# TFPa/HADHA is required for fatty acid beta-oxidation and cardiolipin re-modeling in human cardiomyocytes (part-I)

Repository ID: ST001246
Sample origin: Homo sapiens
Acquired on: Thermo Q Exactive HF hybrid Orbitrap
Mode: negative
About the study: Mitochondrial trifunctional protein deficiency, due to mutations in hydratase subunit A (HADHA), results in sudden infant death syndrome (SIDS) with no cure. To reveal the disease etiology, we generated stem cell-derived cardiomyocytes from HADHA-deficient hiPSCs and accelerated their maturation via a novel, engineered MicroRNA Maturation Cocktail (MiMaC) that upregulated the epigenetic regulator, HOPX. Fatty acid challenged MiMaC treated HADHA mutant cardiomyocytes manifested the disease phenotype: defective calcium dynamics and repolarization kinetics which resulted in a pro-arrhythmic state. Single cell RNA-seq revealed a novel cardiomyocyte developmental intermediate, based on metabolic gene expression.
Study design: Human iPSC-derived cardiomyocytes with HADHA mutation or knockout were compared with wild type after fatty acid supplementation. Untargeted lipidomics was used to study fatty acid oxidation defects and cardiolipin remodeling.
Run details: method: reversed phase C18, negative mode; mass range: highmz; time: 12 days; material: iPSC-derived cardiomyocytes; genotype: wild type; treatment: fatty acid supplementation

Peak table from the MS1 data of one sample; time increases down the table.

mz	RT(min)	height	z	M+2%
1597.9765	8.20	5.6e4	-	-
1650.9166	8.20	5.5e4	-	-
1632.9089	8.20	4.9e4	-	-
1379.9881	8.20	4.4e4	-	-
1609.9053	8.20	1.3e5	-	-
1509.9356	8.20	8.2e4	1	-
1569.8832	8.20	6.0e4	1	-
1540.9485	8.20	5.7e4	-	-
1701.9444	8.20	4.6e4	1	70
1606.9239	8.20	2.8e4	-	-
1613.9212	8.21	8.2e4	1	49
1575.9186	8.21	7.4e4	-	-
1574.9397	8.21	1.2e5	-	-
1611.9147	8.21	1.1e5	-	-
1590.9146	8.21	3.7e4	-	-
1604.9049	8.21	3.6e4	1	-
1479.9674	8.21	3.4e4	-	-
1696.9263	8.21	3.4e4	-	-
1586.8643	8.21	3.1e4	1	94
1652.9110	8.21	2.9e4	-	-
1480.4464	8.22	5.3e4	2	-
1560.9538	8.22	5.1e4	-	-
1483.9511	8.22	2.3e4	-	-
1511.9356	8.23	1.1e5	-	-
1613.8839	8.23	7.2e4	-	-
1535.9571	8.23	6.1e4	-	-
1656.9496	8.23	5.5e4	-	-
1431.9342	8.23	3.9e4	-	-
1566.9498	8.23	3.6e4	-	-
1694.9004	8.23	3.2e4	1	-
1584.9456	8.23	2.7e4	-	-
1642.9269	8.23	2.6e4	-	-
1712.9043	8.23	2.3e4	-	-
1636.9309	8.23	1.2e5	-	-
1409.9528	8.23	9.3e4	1	-
1576.9134	8.23	6.7e4	-	-
1589.9103	8.23	4.8e4	-	-
1728.9646	8.23	3.7e4	-	-
1658.9232	8.23	3.4e4	-	-
1683.9462	8.23	3.0e4	-	-
